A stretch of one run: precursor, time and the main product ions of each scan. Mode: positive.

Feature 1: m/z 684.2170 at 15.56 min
73.050 / 15
147.069 / 30
148.071 / 4
149.048 / 12
207.037 / 33
208.036 / 5
209.023 / 6
221.090 / 35
222.091 / 5
267.004 / 27
268.005 / 5
281.056 / 21
282.058 / 4
324.993 / 13
341.024 / 100
342.025 / 25
343.023 / 11
355.077 / 13
356.076 / 4
400.993 / 10
401.993 / 4
429.096 / 6

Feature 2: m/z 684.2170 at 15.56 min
73.050 / 12
147.070 / 34
148.071 / 4
149.050 / 11
207.037 / 32
208.040 / 5
209.018 / 4
221.090 / 32
222.090 / 4
225.048 / 5
267.005 / 30
268.006 / 5
268.985 / 7
281.057 / 22
324.993 / 13
325.994 / 4
341.025 / 100
342.025 / 24
343.023 / 10
355.077 / 10
400.990 / 11
401.992 / 4

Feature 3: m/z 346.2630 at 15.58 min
109.013 / 2
136.024 / 2
148.024 / 2
149.033 / 43
150.041 / 9
151.030 / 3
162.041 / 24
163.046 / 2
176.058 / 2
204.091 / 1
260.156 / 1
346.263 / 100

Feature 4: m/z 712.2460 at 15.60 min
73.048 / 44
95.088 / 52
144.101 / 32
161.138 / 49
207.041 / 38
214.120 / 33
236.153 / 55
244.266 / 96
325.001 / 61
326.977 / 68
341.019 / 100
344.031 / 38
355.070 / 33
375.298 / 44
441.216 / 55
442.217 / 48
461.108 / 38
496.268 / 50
497.274 / 71
540.762 / 38
666.535 / 34
710.618 / 41

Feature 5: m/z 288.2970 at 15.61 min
70.068 / 43
70.089 / 5
84.083 / 4
86.107 / 4
88.079 / 100
102.094 / 8
106.053 / 3
106.090 / 88
107.092 / 7
110.874 / 4
124.094 / 7
143.071 / 10
159.082 / 3
166.124 / 4
189.091 / 4
192.981 / 4
193.151 / 4
202.152 / 5
222.939 / 14
243.084 / 5
270.289 / 14
288.296 / 48

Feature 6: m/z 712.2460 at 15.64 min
109.108 / 30
125.095 / 26
161.121 / 34
164.080 / 31
177.077 / 56
215.062 / 28
235.214 / 25
239.104 / 46
241.152 / 65
267.995 / 32
268.026 / 90
281.067 / 59
310.107 / 40
341.028 / 92
345.264 / 27
441.203 / 83
456.091 / 28
496.271 / 77
497.278 / 100
569.437 / 67
665.320 / 71
710.688 / 35

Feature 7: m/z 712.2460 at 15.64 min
123.115 / 18
147.070 / 14
236.155 / 21
247.256 / 11
268.002 / 9
281.057 / 20
341.024 / 100
342.015 / 16
342.149 / 9
343.013 / 11
418.042 / 9
440.213 / 12
442.227 / 14
475.380 / 16
496.300 / 9
497.279 / 10
498.252 / 12
535.465 / 9
570.250 / 18
626.747 / 26
710.645 / 11
710.674 / 13

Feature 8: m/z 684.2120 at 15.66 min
73.050 / 15
147.070 / 35
148.071 / 4
149.049 / 14
207.037 / 36
208.039 / 5
209.020 / 4
221.090 / 35
222.090 / 5
225.047 / 4
267.005 / 32
268.005 / 7
268.990 / 7
281.057 / 25
282.057 / 5
324.993 / 16
326.982 / 4
341.024 / 100
342.025 / 30
343.022 / 13
355.077 / 14
400.993 / 13

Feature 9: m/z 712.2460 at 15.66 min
147.077 / 26
205.158 / 23
232.092 / 32
236.150 / 31
335.185 / 70
341.025 / 100
342.029 / 25
343.000 / 35
359.042 / 30
370.670 / 24
385.160 / 26
411.461 / 27
418.993 / 46
441.203 / 27
496.281 / 68
554.345 / 28
563.401 / 24
569.472 / 40
634.668 / 28
666.476 / 30
670.162 / 34
710.677 / 64

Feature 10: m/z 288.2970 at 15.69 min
55.044 / 9
70.068 / 55
85.106 / 4
88.080 / 100
92.014 / 10
98.965 / 4
102.092 / 16
106.090 / 88
132.086 / 5
135.009 / 5
146.095 / 5
148.092 / 7
160.065 / 7
161.939 / 5
176.150 / 7
178.969 / 10
212.134 / 5
216.754 / 4
222.937 / 7
224.025 / 4
250.976 / 4
270.286 / 15

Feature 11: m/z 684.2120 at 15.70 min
73.050 / 18
147.069 / 33
148.070 / 4
149.050 / 11
207.037 / 35
209.018 / 4
221.090 / 36
222.091 / 6
223.078 / 4
225.047 / 4
267.005 / 32
268.005 / 4
268.986 / 6
281.057 / 24
282.058 / 6
324.993 / 14
326.983 / 4
341.025 / 100
342.025 / 28
343.022 / 13
355.077 / 14
400.993 / 13

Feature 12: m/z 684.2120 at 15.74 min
73.050 / 12
147.070 / 32
149.049 / 11
207.038 / 32
208.040 / 4
209.018 / 4
221.090 / 32
222.090 / 5
223.076 / 4
225.049 / 5
267.005 / 26
268.005 / 6
281.057 / 23
324.992 / 16
325.992 / 4
326.979 / 4
341.024 / 100
342.025 / 24
343.023 / 11
355.077 / 10
356.076 / 4
400.991 / 11

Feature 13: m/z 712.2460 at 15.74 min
73.051 / 43
79.056 / 28
108.084 / 62
149.053 / 33
236.147 / 63
254.156 / 77
292.195 / 47
305.993 / 30
324.984 / 36
341.027 / 100
355.082 / 37
359.139 / 64
400.991 / 41
454.363 / 55
474.384 / 36
491.385 / 28
497.272 / 30
630.391 / 29
655.574 / 37
665.468 / 28
698.576 / 47
710.684 / 62

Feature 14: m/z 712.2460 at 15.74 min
83.086 / 25
103.990 / 47
107.087 / 29
108.085 / 100
108.893 / 23
147.066 / 20
183.071 / 30
192.106 / 21
233.078 / 30
236.152 / 19
267.003 / 33
331.208 / 29
341.028 / 69
421.099 / 20
440.357 / 18
463.959 / 18
466.125 / 24
472.106 / 18
474.386 / 21
488.216 / 41
695.719 / 27
710.657 / 66

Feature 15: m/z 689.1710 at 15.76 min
147.070 / 1
343.018 / 1
344.024 / 1
689.169 / 100

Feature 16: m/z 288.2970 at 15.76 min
68.053 / 6
70.068 / 20
70.093 / 5
88.079 / 100
88.118 / 3
89.075 / 2
99.935 / 5
102.095 / 5
106.091 / 62
115.970 / 2
150.069 / 2
178.868 / 3
190.981 / 4
205.027 / 3
244.269 / 4
249.003 / 8
249.975 / 3
250.005 / 4
250.973 / 5
270.292 / 7
273.149 / 3
288.297 / 25

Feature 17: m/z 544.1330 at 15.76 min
543.128 / 100
544.128 / 62

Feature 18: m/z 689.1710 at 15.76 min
147.066 / 1
208.034 / 1
269.000 / 1
343.026 / 1
689.169 / 100

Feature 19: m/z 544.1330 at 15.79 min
543.128 / 100
543.187 / 1
544.128 / 61

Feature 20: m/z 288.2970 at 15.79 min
70.068 / 33
71.088 / 9
77.048 / 4
85.106 / 10
88.078 / 100
102.094 / 23
104.075 / 4
106.090 / 54
119.000 / 4
145.015 / 6
148.092 / 6
179.005 / 6
179.019 / 7
203.008 / 8
205.020 / 26
217.119 / 6
243.265 / 4
248.979 / 6
248.997 / 24
249.994 / 6
252.961 / 4
270.279 / 11

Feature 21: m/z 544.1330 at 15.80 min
543.128 / 100
543.191 / 1
544.129 / 66

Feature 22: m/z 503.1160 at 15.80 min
73.050 / 21
147.069 / 74
148.072 / 7
149.049 / 31
207.032 / 6
221.094 / 7
248.996 / 16
249.992 / 6
250.972 / 5
265.025 / 40
266.027 / 13
267.024 / 3
281.057 / 100
282.057 / 35
283.053 / 16
324.998 / 4
326.972 / 40
327.974 / 14
328.971 / 7
446.144 / 4
462.179 / 8
463.179 / 3

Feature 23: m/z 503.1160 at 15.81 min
73.050 / 12
147.069 / 65
148.072 / 8
149.050 / 16
149.071 / 2
207.035 / 3
221.090 / 7
248.991 / 14
250.971 / 3
265.025 / 31
266.026 / 8
266.983 / 3
267.013 / 6
281.057 / 100
282.060 / 22
283.047 / 12
299.066 / 3
324.992 / 4
326.973 / 37
327.976 / 6
328.970 / 6
462.171 / 5

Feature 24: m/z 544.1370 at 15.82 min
543.128 / 100
543.200 / 1
544.129 / 62
544.187 / 1

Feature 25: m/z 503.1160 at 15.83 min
73.051 / 10
147.070 / 60
148.070 / 8
149.050 / 18
149.070 / 3
150.051 / 7
207.032 / 2
221.092 / 11
248.994 / 16
249.994 / 2
265.024 / 37
266.025 / 9
267.008 / 3
281.058 / 100
282.057 / 28
283.057 / 20
299.062 / 2
326.973 / 41
327.971 / 14
328.971 / 3
341.024 / 3
462.184 / 4

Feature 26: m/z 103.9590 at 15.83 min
65.041 / 18
65.047 / 16
67.061 / 15
77.044 / 20
92.054 / 100
93.059 / 57

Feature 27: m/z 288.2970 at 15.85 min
70.067 / 66
79.055 / 3
85.103 / 7
88.079 / 100
102.092 / 26
106.090 / 94
130.070 / 9
158.104 / 4
172.117 / 7
190.156 / 4
204.004 / 5
205.022 / 30
223.030 / 6
248.995 / 25
249.998 / 5
257.131 / 4
267.001 / 4
269.002 / 4
270.284 / 13
271.299 / 6
272.165 / 4
288.297 / 46

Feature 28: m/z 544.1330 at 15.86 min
543.129 / 100
543.200 / 1
544.129 / 60

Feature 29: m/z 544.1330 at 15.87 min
543.129 / 100
544.130 / 60

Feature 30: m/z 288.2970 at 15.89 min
70.069 / 32
85.106 / 8
88.079 / 100
89.084 / 5
102.093 / 6
106.089 / 61
107.098 / 3
108.074 / 3
144.086 / 4
147.056 / 7
150.074 / 3
170.104 / 3
190.908 / 3
203.005 / 5
205.017 / 7
205.029 / 3
217.155 / 3
225.014 / 4
248.997 / 21
270.266 / 13
270.290 / 8
288.297 / 47

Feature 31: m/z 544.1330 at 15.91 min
205.087 / 1
544.130 / 100

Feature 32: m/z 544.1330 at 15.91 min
81.069 / 1
107.950 / 1
454.746 / 1
544.129 / 100

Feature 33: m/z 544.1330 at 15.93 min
135.010 / 1
175.059 / 1
195.118 / 1
291.233 / 2
373.066 / 1
376.077 / 1
410.024 / 1
496.497 / 4
526.449 / 1
544.131 / 100

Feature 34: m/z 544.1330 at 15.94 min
124.094 / 1
326.966 / 1
348.038 / 1
378.048 / 1
404.331 / 4
544.130 / 100

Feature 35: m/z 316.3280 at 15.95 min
70.068 / 24
71.071 / 9
88.078 / 62
93.060 / 5
95.089 / 6
102.096 / 13
106.090 / 100
124.967 / 6
125.100 / 6
125.977 / 12
146.104 / 9
147.091 / 7
151.110 / 7
152.114 / 5
213.123 / 17
254.281 / 7
256.281 / 6
280.292 / 18
298.305 / 17
298.332 / 8
303.142 / 6
316.327 / 70

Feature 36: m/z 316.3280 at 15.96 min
68.053 / 11
70.069 / 38
71.088 / 13
81.075 / 12
88.079 / 100
89.094 / 15
91.054 / 9
102.096 / 16
106.066 / 9
106.088 / 59
108.096 / 6
115.970 / 5
200.149 / 6
205.119 / 10
213.076 / 6
217.110 / 6
249.965 / 6
272.303 / 5
272.329 / 10
275.175 / 5
298.314 / 23
316.323 / 84

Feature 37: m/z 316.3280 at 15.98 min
70.067 / 13
81.064 / 5
81.072 / 5
88.079 / 100
89.081 / 5
91.058 / 17
102.052 / 9
103.104 / 6
106.091 / 99
124.957 / 10
124.965 / 6
124.970 / 6
155.083 / 6
166.989 / 6
177.169 / 5
192.004 / 6
194.121 / 6
219.018 / 5
219.152 / 5
252.962 / 5
268.308 / 8
316.329 / 67

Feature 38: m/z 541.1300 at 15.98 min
148.066 / 1
283.061 / 1
285.051 / 1
541.130 / 100

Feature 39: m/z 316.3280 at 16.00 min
70.067 / 15
71.071 / 13
79.058 / 4
88.079 / 100
90.086 / 4
97.998 / 15
106.089 / 51
107.087 / 4
119.915 / 8
124.966 / 5
127.969 / 4
137.035 / 4
141.983 / 4
145.083 / 5
175.117 / 5
185.080 / 6
212.213 / 4
229.145 / 4
289.091 / 4
298.315 / 17
304.173 / 5
316.326 / 44

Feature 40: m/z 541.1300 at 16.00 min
164.931 / 1
183.120 / 1
209.116 / 1
267.018 / 1
283.056 / 1
285.055 / 1
327.996 / 1
330.964 / 1
461.024 / 1
541.131 / 100

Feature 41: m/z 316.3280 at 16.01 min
70.069 / 12
79.059 / 5
85.102 / 5
86.112 / 4
88.080 / 80
89.082 / 11
93.073 / 6
97.999 / 7
105.064 / 12
106.091 / 55
107.058 / 13
115.969 / 6
117.070 / 7
124.972 / 5
132.936 / 4
150.956 / 6
161.074 / 7
176.145 / 5
219.103 / 4
298.315 / 17
299.310 / 9
316.329 / 100

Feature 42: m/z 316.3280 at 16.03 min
70.068 / 31
88.079 / 96
89.081 / 5
94.072 / 10
97.958 / 7
106.090 / 100
106.117 / 4
107.080 / 5
118.915 / 6
119.034 / 5
133.016 / 6
161.132 / 5
201.050 / 5
226.978 / 4
230.165 / 4
237.117 / 4
238.120 / 7
254.277 / 4
272.307 / 8
298.152 / 5
298.319 / 10
316.325 / 44

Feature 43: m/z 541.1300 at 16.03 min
95.089 / 1
148.075 / 1
149.068 / 1
153.997 / 1
208.036 / 1
283.056 / 1
284.046 / 1
285.058 / 1
498.414 / 1
541.130 / 100

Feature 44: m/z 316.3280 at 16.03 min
70.070 / 11
71.085 / 7
72.084 / 5
85.111 / 6
88.076 / 100
94.066 / 5
102.094 / 11
104.031 / 4
106.091 / 67
107.076 / 4
107.094 / 21
119.064 / 6
176.098 / 4
197.094 / 4
201.049 / 7
228.960 / 4
250.110 / 16
268.112 / 6
276.116 / 10
299.327 / 5
300.325 / 4
316.327 / 49

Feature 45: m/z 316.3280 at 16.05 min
70.067 / 41
88.079 / 100
89.042 / 6
91.059 / 5
95.097 / 10
97.959 / 5
102.093 / 30
105.077 / 5
106.089 / 85
121.091 / 6
124.969 / 10
126.963 / 5
132.079 / 10
142.162 / 7
149.082 / 5
207.115 / 10
212.106 / 13
236.957 / 7
246.151 / 11
272.322 / 5
298.338 / 9
316.328 / 69

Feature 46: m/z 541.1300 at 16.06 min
53.038 / 1
144.938 / 1
151.063 / 1
201.110 / 2
211.028 / 1
228.990 / 1
248.959 / 1
262.997 / 1
266.192 / 1
283.060 / 2
285.050 / 1
306.276 / 1
318.084 / 1
327.226 / 1
328.978 / 1
350.960 / 1
362.735 / 1
406.118 / 1
420.016 / 1
478.500 / 1
486.787 / 1
541.129 / 100

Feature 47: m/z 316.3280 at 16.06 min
57.070 / 5
70.066 / 41
71.072 / 4
85.107 / 5
88.080 / 100
102.094 / 5
106.089 / 90
107.098 / 13
115.973 / 5
154.990 / 5
169.078 / 5
176.100 / 5
213.115 / 15
236.097 / 5
237.116 / 5
238.111 / 5
248.248 / 5
272.295 / 5
278.140 / 5
298.321 / 10
299.323 / 9
316.329 / 47

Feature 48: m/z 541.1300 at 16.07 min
169.089 / 1
191.111 / 1
210.018 / 1
218.161 / 1
235.054 / 1
248.180 / 1
288.290 / 1
298.297 / 1
311.327 / 1
319.148 / 2
330.969 / 1
343.393 / 1
355.299 / 1
416.316 / 1
432.152 / 1
462.734 / 1
463.554 / 1
478.300 / 1
479.503 / 1
486.397 / 1
488.391 / 1
541.131 / 100

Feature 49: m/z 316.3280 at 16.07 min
70.067 / 69
85.105 / 22
88.078 / 100
89.080 / 13
106.089 / 95
118.069 / 11
119.063 / 8
124.966 / 16
135.082 / 7
135.904 / 8
151.147 / 7
157.056 / 13
206.006 / 6
234.105 / 7
245.169 / 11
270.280 / 8
272.979 / 10
274.123 / 7
296.305 / 6
298.309 / 13
299.322 / 10
316.326 / 69

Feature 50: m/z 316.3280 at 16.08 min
70.066 / 18
84.949 / 7
85.028 / 5
85.105 / 32
88.079 / 89
98.966 / 5
102.095 / 21
106.089 / 76
119.085 / 4
124.965 / 8
128.071 / 6
130.073 / 4
131.088 / 9
165.980 / 5
168.078 / 8
246.096 / 7
276.140 / 5
279.096 / 4
298.313 / 12
299.327 / 4
302.146 / 5
316.330 / 100

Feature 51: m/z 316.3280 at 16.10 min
70.068 / 51
71.089 / 13
85.101 / 4
88.079 / 78
89.082 / 9
106.090 / 100
107.088 / 9
124.975 / 6
148.118 / 9
171.068 / 5
191.069 / 6
192.995 / 4
213.121 / 5
222.098 / 7
226.224 / 4
237.125 / 5
254.283 / 16
271.122 / 7
298.318 / 26
299.317 / 4
301.326 / 10
316.330 / 72

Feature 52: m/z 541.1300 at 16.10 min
97.105 / 1
107.092 / 1
148.072 / 1
148.123 / 2
150.070 / 1
182.112 / 2
222.097 / 1
250.009 / 1
255.100 / 1
259.261 / 1
271.237 / 1
285.064 / 2
285.983 / 1
302.255 / 2
428.454 / 1
438.433 / 1
446.824 / 2
456.032 / 1
495.140 / 1
498.510 / 1
525.489 / 1
541.130 / 100

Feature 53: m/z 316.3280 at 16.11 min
70.066 / 29
70.072 / 7
81.074 / 11
85.104 / 10
88.080 / 100
100.079 / 6
102.100 / 6
106.091 / 73
107.094 / 8
108.094 / 12
124.967 / 9
149.136 / 11
165.068 / 6
171.052 / 6
174.133 / 7
191.083 / 8
213.119 / 9
219.044 / 7
245.099 / 7
298.316 / 12
299.329 / 11
316.324 / 64

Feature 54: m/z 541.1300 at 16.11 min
81.083 / 1
109.111 / 1
139.961 / 2
173.133 / 1
203.153 / 1
270.252 / 2
271.128 / 2
285.041 / 2
285.199 / 1
313.125 / 2
328.362 / 1
331.266 / 3
345.152 / 1
381.202 / 1
384.144 / 1
406.105 / 1
442.292 / 4
463.374 / 1
512.440 / 2
525.113 / 1
525.246 / 1
541.130 / 100

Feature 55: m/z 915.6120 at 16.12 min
299.263 / 1
347.100 / 2
365.113 / 1
405.143 / 4
645.355 / 44
646.361 / 9
673.387 / 21
674.391 / 5
915.615 / 100

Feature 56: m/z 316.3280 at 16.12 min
67.057 / 5
70.072 / 26
71.073 / 6
71.089 / 22
81.068 / 9
85.106 / 8
88.080 / 70
102.095 / 11
105.074 / 10
106.089 / 100
108.084 / 6
112.973 / 8
118.914 / 8
124.963 / 9
151.072 / 6
163.150 / 11
236.960 / 5
246.085 / 7
298.315 / 16
299.321 / 10
303.980 / 5
316.329 / 53

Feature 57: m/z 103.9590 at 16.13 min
67.059 / 27
79.050 / 14
80.052 / 22
92.054 / 100
93.061 / 31

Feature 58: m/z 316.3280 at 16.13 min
70.067 / 31
77.042 / 3
80.016 / 3
85.103 / 7
88.079 / 100
95.087 / 3
102.095 / 8
106.090 / 39
109.105 / 4
115.967 / 12
132.088 / 3
146.072 / 3
147.104 / 4
151.026 / 3
154.065 / 6
220.012 / 3
231.142 / 4
238.111 / 4
272.308 / 3
291.099 / 3
298.317 / 9
299.267 / 3

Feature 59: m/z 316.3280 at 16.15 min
57.075 / 6
70.067 / 24
86.065 / 6
88.079 / 68
89.085 / 11
103.102 / 7
106.089 / 100
126.070 / 6
130.065 / 6
134.088 / 5
136.907 / 5
169.975 / 5
199.129 / 6
212.127 / 6
238.114 / 5
242.084 / 7
252.259 / 5
272.778 / 6
275.107 / 7
298.307 / 21
299.321 / 16
316.328 / 89

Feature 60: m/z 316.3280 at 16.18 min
70.068 / 44
80.052 / 7
87.058 / 12
88.078 / 93
88.952 / 7
89.083 / 8
94.070 / 8
102.098 / 10
104.134 / 8
106.090 / 100
121.056 / 6
121.101 / 6
134.107 / 7
151.101 / 10
154.979 / 9
157.095 / 9
164.915 / 6
237.112 / 6
259.170 / 7
298.315 / 12
299.324 / 8
316.330 / 36

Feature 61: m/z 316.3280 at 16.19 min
68.053 / 3
70.069 / 16
85.107 / 4
86.944 / 4
88.079 / 100
89.077 / 5
93.070 / 4
95.089 / 11
100.082 / 5
106.090 / 57
107.094 / 5
137.142 / 4
147.127 / 7
161.139 / 3
218.114 / 5
237.954 / 4
271.293 / 5
273.316 / 4
298.322 / 12
299.300 / 6
299.323 / 5
316.330 / 30

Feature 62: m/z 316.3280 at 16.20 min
70.068 / 38
73.034 / 4
80.060 / 5
85.104 / 17
86.108 / 3
88.080 / 100
89.084 / 8
91.061 / 9
102.098 / 17
103.056 / 5
106.090 / 71
107.088 / 8
124.973 / 9
141.985 / 3
149.087 / 4
213.121 / 4
236.108 / 4
270.290 / 4
272.227 / 6
298.318 / 45
302.993 / 5
316.331 / 50

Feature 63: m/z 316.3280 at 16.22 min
70.068 / 27
85.105 / 7
88.080 / 67
101.956 / 10
102.094 / 6
106.088 / 100
107.056 / 7
132.084 / 7
133.104 / 6
136.029 / 7
146.945 / 7
178.131 / 8
184.984 / 16
213.122 / 7
222.767 / 20
236.073 / 8
254.298 / 9
263.115 / 22
278.148 / 7
288.269 / 16
298.315 / 19
316.327 / 86
